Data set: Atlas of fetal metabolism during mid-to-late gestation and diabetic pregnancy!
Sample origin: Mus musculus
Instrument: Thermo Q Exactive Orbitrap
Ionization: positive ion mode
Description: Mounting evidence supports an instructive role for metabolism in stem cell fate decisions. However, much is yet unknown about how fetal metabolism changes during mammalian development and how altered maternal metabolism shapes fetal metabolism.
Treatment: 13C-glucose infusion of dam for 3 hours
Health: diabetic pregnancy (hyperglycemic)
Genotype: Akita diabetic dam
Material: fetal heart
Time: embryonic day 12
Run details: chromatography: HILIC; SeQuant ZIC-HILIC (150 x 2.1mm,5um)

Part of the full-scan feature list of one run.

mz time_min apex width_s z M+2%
212.0543 0.13 1.6e4 71 - -
460.0351 0.29 4.7e3 64 - -
200.9683 0.41 4.6e3 64 - -
292.0358 0.46 4.4e3 64 - -
182.1177 0.46 4.3e3 21 - -
231.0509 0.46 4.1e3 61 - -
210.1858 0.52 4.6e3 48 - -
478.0288 0.52 4.5e3 24 - -
204.0869 0.52 4.5e3 34 - -
171.1206 0.58 6.7e3 17 - -
113.0602 0.58 4.8e3 44 - -
212.0125 0.63 3.3e4 21 - -
212.1798 0.63 2.1e4 20 - -
212.0509 0.63 1.1e4 21 - -
319.1667 0.63 5.0e3 44 - -
260.1494 0.63 5.0e3 61 - -
294.1335 0.63 4.7e3 47 - -
209.1540 0.63 4.3e3 27 - -
236.0815 0.69 5.1e3 54 - -
262.1243 0.69 5.0e3 37 - -
399.2126 0.69 4.8e3 44 - -
150.0915 0.69 4.3e3 34 - -
340.1226 0.69 4.0e3 30 - -
157.0286 0.69 3.8e3 30 - -
112.0510 0.74 4.3e3 58 - -
212.0634 0.81 5.3e4 31 - -
212.1310 0.81 4.3e4 34 - -
104.0825 0.81 5.9e3 61 - -
212.0747 0.86 8.5e3 17 - -
118.0729 0.86 4.7e3 20 - -
299.1604 0.86 4.4e3 64 - -
143.0705 0.86 4.0e3 24 - -
478.0287 0.86 3.9e3 27 - -
212.1278 0.92 5.9e4 68 - -
234.1153 0.92 6.0e3 41 - -
118.1005 0.92 5.0e3 37 - -
149.0600 0.92 4.4e3 31 - -
199.0969 0.92 4.1e3 30 - -
234.0384 0.97 5.6e3 37 - -
405.2231 0.97 5.4e3 64 - -
